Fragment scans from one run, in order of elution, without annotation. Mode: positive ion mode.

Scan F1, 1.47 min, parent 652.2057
105.0338;61,
110.0288;72,
132.9742;61,
163.0743;55,
198.9901;55,
261.1030;107,
298.9268;74,
299.1193;61,
327.2094;55,
337.1020;1000,
338.1011;146,
411.1278;69,
420.1258;55,
482.0429;66

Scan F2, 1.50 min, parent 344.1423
104.9991;61,
105.0311;570,
105.0684;77,
153.0376;63,
163.0740;1000,
164.0784;107,
165.0796;55,
185.0762;55,
185.1900;55,
216.0971;63,
217.0802;69,
228.1588;58,
285.2815;69,
306.8781;85

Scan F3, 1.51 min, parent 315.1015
105.0330;303,
123.0383;51,
127.1071;51,
130.0831;58,
149.0579;1000,
150.0633;160,
177.0895;608,
178.0915;48,
183.0992;63,
199.1752;63,
219.0649;48,
257.0887;65,
281.0902;107,
292.0541;61

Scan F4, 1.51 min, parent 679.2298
161.9945;70,
163.0742;60,
316.1239;52,
331.2208;49,
337.1009;805,
338.1028;210,
365.0797;52,
365.1345;1000,
366.1384;270,
367.1319;104,
503.2541;52,
556.9304;57,
581.0394;52,
595.2969;60

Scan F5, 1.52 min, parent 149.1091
105.0317;1000,
106.0324;81,
111.0194;78,
113.9609;137,
118.9684;74,
121.0288;74,
138.0400;74

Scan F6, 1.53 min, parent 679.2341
164.0047;45,
186.0051;47,
243.0986;37,
261.1144;47,
306.8117;37,
331.2241;39,
337.1011;433,
353.0732;47,
365.1334;1000,
366.1368;242,
367.1338;45,
598.9888;43,
616.4660;37,
620.1738;59

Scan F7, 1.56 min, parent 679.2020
125.0933;61,
149.0602;61,
296.9089;58,
337.1018;673,
338.1031;114,
341.1833;58,
365.1339;1000,
366.1362;230,
379.2587;61,
384.2035;64,
391.0810;64,
484.0615;64,
619.1447;67,
640.1217;58

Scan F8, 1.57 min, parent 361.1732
105.0321;279,
113.0692;25,
140.9730;33,
149.0228;27,
151.0416;28,
163.0736;1000,
164.0767;229,
209.1483;25,
232.0704;26,
238.9319;32,
244.0326;25,
253.0656;32,
319.1534;26,
321.1063;32

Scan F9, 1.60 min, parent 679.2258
229.9430;31,
276.0456;29,
337.1013;604,
338.1057;95,
343.1618;32,
344.1569;32,
365.1339;1000,
366.1356;361,
367.1366;79,
383.0911;38,
439.0884;35,
549.8818;40,
580.2390;35,
611.2448;36

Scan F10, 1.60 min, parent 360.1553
105.0327;335,
106.0350;32,
119.0465;21,
163.0734;1000,
164.0766;124,
195.1718;22,
215.0520;23,
227.1268;24,
241.2207;28,
277.0804;30,
291.9894;22,
315.0253;26,
321.1072;27,
327.2596;24

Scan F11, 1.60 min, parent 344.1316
105.0319;311,
106.0334;50,
125.0555;33,
144.0989;40,
150.9834;37,
153.0498;42,
160.9914;33,
163.0738;1000,
164.0768;197,
165.0733;35,
173.0973;33,
185.0794;58,
250.0573;42,
325.0156;33

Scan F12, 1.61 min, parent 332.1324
105.0319;249,
106.0365;31,
110.8980;38,
120.8844;31,
148.8825;39,
149.0576;1000,
150.0631;114,
150.9785;28,
151.0589;29,
217.1065;32,
221.0822;31,
244.0761;37,
296.8472;29,
312.0576;29

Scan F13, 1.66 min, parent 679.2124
221.0849;62,
300.1306;62,
323.2006;54,
326.9932;70,
337.1016;554,
338.1123;90,
357.1266;70,
365.1341;1000,
366.1365;353,
368.1551;80,
393.1672;54,
403.1562;54,
487.2857;64,
555.7151;54

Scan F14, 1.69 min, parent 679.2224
120.0770;33,
225.0910;39,
337.1031;601,
338.1074;221,
339.1157;34,
343.1451;33,
365.1339;1000,
366.1364;280,
366.1993;39,
367.1407;65,
400.8089;36,
676.1581;38

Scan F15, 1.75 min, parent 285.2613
95.0828;610,
109.1021;1000,
122.1006;712,
123.0515;458,
139.1066;627,
171.0981;644,
173.1497;441,
187.1691;627,
199.0013;458,
209.1879;813,
215.0462;458,
234.2106;492,
243.2269;831,
265.0778;475

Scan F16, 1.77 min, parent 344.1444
99.0792;32,
105.0321;318,
146.1107;36,
163.0736;1000,
164.0773;126,
165.0835;27,
177.0512;34,
185.0791;78,
215.0258;37,
233.0710;31,
235.0968;33,
285.2849;31,
303.1282;32,
326.1063;29

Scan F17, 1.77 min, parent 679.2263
173.0451;61,
245.0796;50,
337.1035;703,
338.1082;187,
339.1061;55,
344.1461;58,
365.1338;1000,
366.1361;490,
367.1383;52,
381.1079;55,
484.0179;70

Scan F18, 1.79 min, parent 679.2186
149.0573;78,
150.0566;57,
163.0714;57,
240.0981;57,
267.0951;57,
315.1208;76,
337.1009;816,
338.1037;143,
339.1081;68,
343.1424;57,
365.1328;1000,
366.1389;284,
367.1330;108,
382.0399;65

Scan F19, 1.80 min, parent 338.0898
100.0732;733,
105.0309;933,
145.0480;733,
177.0935;833,
197.0038;733,
200.1416;800,
206.0718;900,
209.0966;800,
261.0279;733,
267.0398;833,
295.0824;733,
313.1405;1000,
316.1098;700,
323.0760;867

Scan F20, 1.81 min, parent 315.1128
98.0588;74,
105.0328;430,
106.0364;61,
117.0700;54,
149.0582;1000,
150.0607;189,
156.0802;47,
173.1314;52,
177.0908;447,
178.0896;57,
204.1896;64,
212.1580;49,
225.0791;52,
275.1381;54

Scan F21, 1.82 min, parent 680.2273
136.0339;54,
206.0832;45,
210.9608;45,
336.1891;43,
337.1019;607,
338.1056;192,
365.0038;58,
365.1339;1000,
366.1382;190,
367.1482;83,
411.1077;43,
421.1330;45,
518.0573;45,
641.0529;58

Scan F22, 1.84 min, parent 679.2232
91.0519;51,
337.1018;706,
337.1913;47,
338.1060;182,
338.1569;49,
343.1496;41,
363.1639;45,
365.1339;1000,
366.1388;268,
367.1365;144,
397.0763;41,
422.1455;41,
518.6006;41,
520.0867;41

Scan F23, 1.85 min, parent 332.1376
105.0324;240,
106.0315;38,
115.0055;35,
137.0631;43,
149.0581;1000,
150.0626;115,
167.0667;53,
171.1003;35,
222.8774;32,
275.1151;37,
279.1595;41,
285.1809;34,
290.0327;37,
302.1529;38

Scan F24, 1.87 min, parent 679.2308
110.0726;60,
245.2082;55,
263.0910;55,
303.1248;55,
337.1016;658,
338.1037;120,
339.1039;60,
365.1346;1000,
366.1388;287,
367.1391;100,
424.1782;57,
428.6861;67,
491.1695;57,
518.5463;57

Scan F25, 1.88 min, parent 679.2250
129.1031;50,
163.0738;79,
185.0008;41,
224.1437;40,
298.9682;47,
331.2137;47,
335.1949;43,
337.1017;656,
338.1051;182,
365.1337;1000,
365.1847;47,
366.1382;394,
367.1425;59,
659.4458;41

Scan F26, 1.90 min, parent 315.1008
105.0317;693,
106.0338;67,
147.1194;55,
149.0583;1000,
150.0654;74,
168.0137;55,
174.1321;57,
175.1121;55,
177.0898;499,
194.0620;55,
228.0957;55,
252.0451;57,
281.1061;64,
298.1401;57

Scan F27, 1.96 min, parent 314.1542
105.0328;230,
106.0406;55,
149.0583;1000,
150.0619;135,
177.0888;429,
181.0869;57,
183.0264;57,
211.0762;76,
227.0938;59,
254.0691;71,
281.1526;71,
289.0209;55,
303.6682;66,
312.1946;85

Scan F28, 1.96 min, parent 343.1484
105.0318;269,
113.0544;40,
137.0583;38,
154.0624;42,
163.0742;1000,
164.0753;125,
171.0995;45,
182.0889;38,
214.1258;47,
263.0875;55,
281.1126;42,
293.0401;42,
327.2164;38,
341.3632;38

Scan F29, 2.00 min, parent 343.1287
105.0326;448,
106.0357;82,
151.1521;49,
163.0368;49,
163.0734;1000,
164.0788;168,
165.0735;86,
177.0539;61,
177.0883;54,
200.0685;49,
201.1329;49,
214.1231;51,
273.0546;63,
298.0544;56

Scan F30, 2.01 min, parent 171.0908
99.0753;277,
105.0664;325,
109.0255;494,
111.0435;265,
115.0034;325,
131.0850;289,
132.9559;337,
133.0316;277,
141.0547;1000,
151.0055;313,
151.0324;470,
152.1118;289,
155.1064;518,
169.0491;843

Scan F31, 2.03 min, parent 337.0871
105.0311;1000,
111.0761;452,
139.0346;500,
163.0738;452,
169.0487;643,
190.9922;452,
191.0746;524,
267.1178;476,
295.0209;452,
295.1849;476,
304.2993;524,
307.0940;452,
313.0138;619,
330.9169;643

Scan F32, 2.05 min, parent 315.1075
105.0315;576,
110.9734;65,
121.0987;72,
130.9757;72,
134.0401;65,
149.0586;1000,
150.0670;143,
171.1022;90,
177.0879;389,
268.1032;78,
284.1041;81,
289.1056;72,
313.1299;90,
313.2284;75

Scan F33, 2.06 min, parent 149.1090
103.0485;223,
105.0321;1000,
106.0363;243,
110.0997;214,
117.0356;252,
117.0915;204,
118.0595;184,
130.9393;214,
132.0002;272

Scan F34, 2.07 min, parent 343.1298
105.0325;459,
106.0362;107,
137.0142;49,
163.0744;1000,
164.0760;207,
173.0425;45,
182.0622;45,
193.0447;47,
224.1436;61,
283.0796;49,
285.2782;47,
301.9628;49,
309.0832;45,
325.0875;53

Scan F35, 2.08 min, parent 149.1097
105.0313;1000,
106.0365;331,
107.0482;148,
107.0708;136,
116.0332;118,
123.0758;266,
124.0437;136,
128.9855;112,
130.9688;160,
131.1031;136,
147.0976;148

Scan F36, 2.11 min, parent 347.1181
105.0321;86,
110.0369;96,
125.0559;195,
153.0517;144,
154.0611;127,
163.0720;130,
164.0836;99,
185.0799;1000,
185.1465;92,
186.0854;86,
197.1264;99,
299.0845;89,
316.2508;106,
317.1008;110

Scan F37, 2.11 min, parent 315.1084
105.0313;525,
106.0340;171,
117.0957;64,
149.0571;1000,
150.0621;135,
163.0919;64,
171.0656;64,
177.0881;572,
178.0952;124,
181.0520;64,
183.0855;77,
197.0770;86,
211.0948;66,
251.0885;77

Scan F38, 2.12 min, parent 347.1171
105.0316;105,
110.0354;85,
125.0584;101,
132.0975;88,
133.0635;98,
139.0376;121,
140.0453;82,
153.0535;183,
170.0549;85,
185.0794;1000,
186.0802;105,
187.1040;118,
233.0625;150,
235.9877;88

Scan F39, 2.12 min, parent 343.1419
98.9743;39,
105.0319;490,
106.0351;81,
117.0635;42,
120.0399;37,
125.9865;37,
135.0801;39,
163.0728;1000,
164.0784;237,
171.0968;71,
268.2691;42,
295.1198;44,
298.1811;39,
341.1134;74

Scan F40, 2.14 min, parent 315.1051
105.0313;410,
107.0668;46,
116.0676;54,
149.0582;1000,
150.0617;129,
159.1102;57,
177.0887;598,
178.0920;52,
194.0515;47,
209.0755;68,
224.0722;60,
227.0888;50,
263.0905;88,
313.1581;54

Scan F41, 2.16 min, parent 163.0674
104.9075;44,
105.0321;1000,
106.0359;179,
114.9799;47,
119.0835;70,
128.9857;47,
131.0467;44,
135.0941;44,
143.9965;44,
145.1008;49,
155.9710;47,
161.0900;47

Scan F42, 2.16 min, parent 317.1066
104.9645;94,
105.0318;624,
149.0572;1000,
150.0617;239,
165.0965;106,
171.0976;490,
177.0910;451,
178.0942;169,
180.1119;114,
209.0766;184,
251.0881;149,
263.0909;177,
268.0643;102,
273.0678;110

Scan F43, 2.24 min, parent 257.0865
99.0417;190,
105.0313;467,
123.1142;197,
129.1008;263,
135.1182;336,
137.0600;350,
151.1481;219,
163.0721;1000,
164.0787;489,
177.0942;197,
191.0444;212,
203.1086;197,
223.0822;197,
241.1097;204

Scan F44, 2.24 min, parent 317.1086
105.0324;321,
149.0574;1000,
150.0633;119,
163.0388;106,
167.0658;116,
177.0890;915,
179.0302;106,
197.0769;184,
209.0777;126,
223.0958;99,
251.0892;106,
263.0904;160,
281.0951;130,
283.1465;133

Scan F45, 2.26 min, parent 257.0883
98.1021;250,
103.0546;337,
105.0308;663,
117.0988;315,
131.1078;283,
135.1162;435,
143.0390;283,
157.9662;261,
163.0737;1000,
164.0788;283,
169.0901;261,
173.1524;489,
197.1200;315,
213.0858;304

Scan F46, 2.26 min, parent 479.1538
110.0351;140,
125.0601;242,
133.0487;159,
135.0416;155,
182.0576;212,
185.0803;720,
194.0559;174,
197.0818;549,
209.0788;1000,
227.0885;523,
251.0927;193,
263.0927;201,
281.0990;519,
299.1079;231

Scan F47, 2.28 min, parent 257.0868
101.0604;286,
106.0345;219,
111.0783;248,
117.0872;305,
123.1200;228,
135.1149;314,
137.0575;248,
141.0486;286,
149.1329;228,
163.0735;1000,
164.0864;238,
191.0664;257,
217.0853;276,
225.0702;228

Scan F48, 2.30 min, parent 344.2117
105.0315;501,
133.0849;177,
141.1005;65,
145.0624;65,
163.0738;1000,
164.0766;183,
177.1101;118,
179.0674;73,
198.0712;70,
243.1453;76,
247.1140;73,
283.1230;65,
327.1997;217,
328.1235;82

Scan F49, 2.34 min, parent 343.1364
105.0314;421,
106.0344;63,
117.0679;41,
123.0406;42,
123.0847;44,
125.0934;39,
141.0155;46,
163.0735;1000,
164.0750;154,
165.0779;41,
197.0569;42,
251.0866;47,
271.0543;49,
337.1669;80

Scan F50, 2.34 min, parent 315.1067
99.0377;71,
105.0326;360,
106.0346;106,
135.0803;65,
149.0583;1000,
150.0627;202,
166.0917;68,
177.0906;392,
217.0891;71,
221.1119;76,
288.0992;74,
295.1167;76,
313.0667;84,
313.1828;74

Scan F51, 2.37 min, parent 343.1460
105.0325;531,
106.0352;96,
107.0504;103,
115.0530;54,
123.0429;123,
151.0789;51,
163.0737;1000,
164.0778;58,
186.0651;51,
195.9868;51,
198.0519;54,
258.0654;56,
327.2098;58,
341.1851;105

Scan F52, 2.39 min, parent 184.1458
97.9648;493,
98.0982;380,
100.1104;648,
119.0531;437,
123.0781;902,
125.9844;662,
139.9904;394,
141.9577;902,
147.1170;437,
154.0551;437,
159.9653;1000,
167.1079;564,
168.0964;479,
176.1389;423

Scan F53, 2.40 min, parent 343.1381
105.0316;340,
106.0358;103,
151.9721;43,
158.9924;45,
163.0737;1000,
164.0781;192,
167.1053;45,
170.0454;49,
239.0827;49,
250.0764;54,
275.1448;43,
285.0064;54,
305.1514;49,
325.0957;52

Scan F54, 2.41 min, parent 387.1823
113.0557;123,
119.0843;189,
125.0890;82,
133.0837;404,
149.0937;120,
161.1301;129,
165.1247;117,
189.1240;180,
193.0834;126,
207.1363;1000,
208.1369;142,
269.0385;91,
371.2298;322,
385.2323;249

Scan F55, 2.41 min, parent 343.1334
96.0668;67,
105.0323;476,
106.0352;206,
107.0483;67,
141.0203;106,
163.0185;72,
163.0733;1000,
164.0759;298,
171.1022;70,
181.0459;89,
311.2437;75,
325.1127;97,
327.0837;123,
327.2419;70

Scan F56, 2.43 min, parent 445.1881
111.0762;78,
120.0802;75,
147.0809;128,
161.0913;131,
169.0968;75,
217.1203;131,
247.1279;428,
248.1350;83,
260.0910;72,
261.1092;94,
265.1417;1000,
266.0793;81,
266.1425;181,
313.0634;72

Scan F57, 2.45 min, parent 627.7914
157.0605;224,
203.0663;254,
283.1509;1000,
285.1520;313,
315.1140;239,
337.1030;254,
337.1926;239,
412.2158;202,
433.7561;217,
480.2158;366,
480.2552;209,
526.1895;202,
580.2809;246,
596.3165;239

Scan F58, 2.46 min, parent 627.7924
149.0599;598,
253.0911;437,
265.1524;460,
283.1472;1000,
284.1555;552,
353.1520;471,
356.1698;310,
365.1328;782,
371.0912;402,
390.7196;494,
437.7733;333,
458.2210;333,
480.2151;678,
577.2715;414

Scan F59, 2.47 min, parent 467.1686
132.0976;700,
146.0531;866,
153.1262;800,
170.1310;933,
195.0304;767,
261.1115;900,
263.0716;900,
297.1044;967,
302.0907;733,
340.1158;733,
350.1210;1000,
398.2578;733,
436.0944;866,
465.1875;733

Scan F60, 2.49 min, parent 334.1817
102.0499;45,
105.0312;196,
106.0353;45,
149.0577;1000,
150.0610;121,
151.0959;47,
157.0579;47,
160.1251;78,
162.1389;43,
177.0327;47,
201.1216;50,
214.9122;50,
247.1688;76,
320.0990;45

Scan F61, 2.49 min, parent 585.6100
159.1102;491,
186.0352;642,
203.0633;472,
204.1129;509,
209.0938;792,
219.0679;547,
249.1108;1000,
253.0925;566,
267.1229;642,
283.1499;585,
329.1111;491,
381.1584;509,
456.1319;528,
458.2191;509

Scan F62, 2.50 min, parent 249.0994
115.0522;683,
116.0601;405,
121.0967;493,
129.0648;367,
131.0459;342,
157.0782;329,
159.0778;544,
160.0823;316,
173.0635;354,
187.0722;823,
188.0773;443,
193.0595;456,
231.0979;1000,
232.1039;316

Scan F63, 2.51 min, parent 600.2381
163.0772;113,
187.0732;113,
189.0889;151,
204.0731;151,
231.0993;119,
249.1095;1000,
250.1149;230,
251.1185;195,
267.1213;442,
268.1221;157,
283.1483;238,
365.1285;270,
366.1353;93,
389.1166;87

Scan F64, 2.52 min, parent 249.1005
103.0545;768,
128.0569;643,
129.0660;643,
132.0533;482,
141.0664;947,
143.0818;679,
157.0782;643,
171.0580;518,
187.0736;697,
189.0890;1000,
203.0719;750,
213.1134;518,
219.1033;929,
231.1040;661

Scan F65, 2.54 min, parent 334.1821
105.0315;338,
121.0703;68,
137.0590;102,
145.0863;68,
147.0773;71,
149.0588;1000,
150.0612;173,
160.1311;147,
165.0913;68,
173.1261;113,
244.1197;63,
247.1623;79,
257.1461;86,
316.1867;144

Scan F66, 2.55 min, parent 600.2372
105.0297;133,
163.0732;159,
173.0570;127,
187.0721;162,
204.0741;133,
219.1031;114,
231.0992;114,
232.1007;114,
249.1098;1000,
251.1246;182,
261.1061;120,
267.1185;916,
268.1198;117,
365.1339;370

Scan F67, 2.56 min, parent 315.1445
105.0313;480,
106.0381;99,
115.0503;112,
149.0584;1000,
150.0599;173,
177.0894;349,
211.0717;125,
225.0897;101,
265.1427;75,
270.1255;75,
279.1334;280,
280.1396;123,
312.0369;72,
313.1547;93

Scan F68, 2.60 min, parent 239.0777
105.0330;814,
106.0325;302,
116.0547;314,
127.0802;361,
129.0692;267,
133.9987;279,
135.0756;279,
139.0792;372,
151.0372;291,
163.0734;1000,
165.1654;279,
181.0576;302,
183.0615;279,
207.1017;291

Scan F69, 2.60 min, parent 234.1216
97.0984;61,
105.0012;61,
125.0970;95,
155.0453;68,
155.0663;186,
173.0800;330,
174.0814;166,
175.0848;86,
179.1845;64,
199.0956;164,
200.1022;59,
217.1039;1000,
218.1087;236,
219.1026;59

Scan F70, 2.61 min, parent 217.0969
99.0416;35,
105.0296;79,
111.0417;229,
115.0515;50,
129.0527;97,
146.0403;60,
155.0682;627,
173.0791;1000,
174.0816;114,
189.0882;47,
194.9414;36,
199.0934;87,
200.0948;36,
201.0887;82

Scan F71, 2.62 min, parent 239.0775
105.0321;428,
125.1044;186,
135.1241;194,
155.0461;194,
163.0741;1000,
171.1125;202,
173.0973;194,
181.0816;419,
185.1088;242,
187.0832;202,
199.1022;202,
208.0800;202,
219.1005;258,
222.1121;210

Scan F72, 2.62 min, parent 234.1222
101.0141;42,
111.0440;111,
125.0944;44,
129.0522;74,
155.0702;71,
158.1085;44,
173.0786;412,
174.0818;65,
199.0920;83,
201.1074;76,
217.1051;1000,
217.1429;49,
218.1087;140,
219.1015;90

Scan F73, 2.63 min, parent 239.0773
105.0315;394,
109.0612;303,
128.0210;227,
135.0779;220,
161.0924;189,
163.0741;1000,
170.0557;197,
179.0328;189,
179.0641;197,
187.0833;242,
189.0864;250,
199.0966;197,
219.0619;227,
219.0994;349

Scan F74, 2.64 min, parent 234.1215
95.0871;34,
111.0421;126,
112.0452;57,
128.9427;31,
129.0523;51,
155.0681;201,
156.9856;31,
173.0785;297,
174.0797;73,
199.0940;96,
217.1049;1000,
217.1405;83,
218.1080;92,
219.1058;48

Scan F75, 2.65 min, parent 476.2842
133.0841;245,
165.0863;108,
177.1090;97,
221.1368;147,
222.1390;151,
238.1013;101,
261.1088;219,
279.1356;187,
280.1338;155,
297.0393;119,
297.1433;115,
391.1193;194,
459.2766;1000,
460.2816;230

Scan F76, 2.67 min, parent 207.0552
107.0494;90,
119.0465;286,
141.0864;135,
147.0424;384,
147.0754;105,
148.0711;102,
157.0355;222,
161.0547;150,
165.1246;94,
167.1069;113,
174.0640;102,
175.0361;1000,
176.0398;128,
177.0169;98

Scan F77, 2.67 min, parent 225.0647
105.0333;77,
118.0410;73,
119.0488;161,
123.0803;90,
147.0421;128,
148.0469;90,
149.0586;136,
157.0355;128,
175.0370;349,
192.0387;138,
207.0634;1000,
208.0655;245,
209.0679;73,
209.1509;121

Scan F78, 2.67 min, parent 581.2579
187.0715;127,
204.1346;103,
233.0741;105,
249.1080;519,
250.1147;132,
265.1411;108,
267.1194;300,
267.1558;135,
268.1280;151,
286.1400;105,
303.2013;97,
337.1025;362,
365.1337;1000,
366.1346;470

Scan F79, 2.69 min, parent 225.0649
91.0519;106,
119.0479;132,
147.0421;216,
162.0275;89,
167.1027;82,
175.0377;440,
176.0423;87,
176.9957;78,
182.1277;80,
191.1379;80,
192.0411;129,
207.0636;1000,
208.0653;113,
209.0671;141

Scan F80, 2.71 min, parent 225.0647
107.0842;37,
109.1014;40,
119.0458;71,
123.0806;38,
147.0425;112,
149.0226;34,
151.1080;66,
175.0365;302,
176.0423;44,
192.0394;53,
194.0515;36,
207.0645;1000,
208.0657;168,
209.1529;67

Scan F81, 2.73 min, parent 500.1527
89.0615;97,
102.0519;101,
123.0432;105,
132.0771;101,
153.0511;206,
181.0483;1000,
182.0551;109,
199.0606;210,
223.1387;109,
241.0758;105,
325.0880;195,
343.1003;307,
367.0921;97,
377.1478;109

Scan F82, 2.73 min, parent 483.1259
100.1110;110,
126.9010;99,
137.0559;144,
181.0470;1000,
199.0596;136,
231.0608;163,
261.1018;159,
265.0961;121,
267.1581;129,
325.0904;159,
337.0970;167,
339.3974;106,
343.1039;330,
385.1630;102

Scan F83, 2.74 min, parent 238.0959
103.0520;132,
105.0327;122,
120.0787;1000,
121.0817;130,
125.0968;84,
131.0485;74,
143.0793;56,
144.0035;62,
163.0740;451,
166.0848;309,
192.1001;507,
193.1040;116,
215.1774;64,
221.1103;114

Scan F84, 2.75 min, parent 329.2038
105.0317;211,
149.0586;1000,
151.0755;122,
152.0595;136,
155.1056;86,
191.0664;74,
252.1461;77,
255.0989;119,
275.1051;71,
279.1661;71,
285.1078;83,
285.2797;77,
287.1277;101,
311.1227;83

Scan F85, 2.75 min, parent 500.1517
139.0369;118,
140.0445;103,
181.0472;1000,
182.0539;106,
192.1038;86,
199.0565;121,
200.0628;124,
235.0633;89,
245.1645;83,
261.1110;115,
299.1295;100,
325.0866;124,
343.0980;118,
344.1060;112

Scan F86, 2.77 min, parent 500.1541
140.0472;91,
149.0233;74,
153.0509;76,
175.0742;76,
181.0466;1000,
199.0576;138,
200.0572;141,
209.1534;121,
227.0910;74,
241.1498;79,
261.1079;124,
325.0882;126,
343.1025;188,
344.1011;115

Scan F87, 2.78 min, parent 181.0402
97.9678;471,
115.0546;302,
119.0488;328,
123.0054;370,
123.0440;319,
133.0990;311,
137.0562;277,
140.0422;403,
141.9533;454,
153.0526;1000,
161.0118;244,
167.0437;244,
171.0622;479,
179.1029;428

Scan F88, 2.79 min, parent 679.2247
124.9889;69,
156.1200;75,
259.0947;69,
271.0903;90,
272.1060;69,
336.1200;72,
337.1032;803,
338.1051;239,
338.1474;72,
339.1021;81,
365.1335;1000,
366.1369;379,
367.1470;75,
586.0153;72

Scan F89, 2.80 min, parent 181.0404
95.0078;266,
95.0950;277,
95.9733;298,
97.9656;383,
108.0132;266,
113.9620;245,
125.0586;468,
135.0364;245,
137.0972;308,
140.1152;266,
153.0526;1000,
155.0686;372,
156.1548;298,
165.0889;393

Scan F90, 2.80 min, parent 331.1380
105.0320;217,
137.0570;120,
144.0573;78,
149.0582;1000,
151.0724;157,
165.0686;82,
195.0779;70,
237.0888;130,
255.0985;190,
269.1136;89,
285.1187;76,
287.1287;169,
288.1282;72,
301.1360;70

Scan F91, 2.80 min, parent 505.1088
177.1598;762,
181.0479;661,
181.1326;424,
182.0478;1000,
191.0721;678,
191.1403;797,
209.1522;966,
213.1773;661,
261.1308;440,
267.1584;695,
270.0471;424,
301.0620;424,
377.0283;424,
503.2633;424

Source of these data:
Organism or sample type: Homo sapiens
Acquired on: maXis
Preparation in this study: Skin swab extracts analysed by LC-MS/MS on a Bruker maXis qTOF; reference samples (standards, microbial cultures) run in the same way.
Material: skin swab
Data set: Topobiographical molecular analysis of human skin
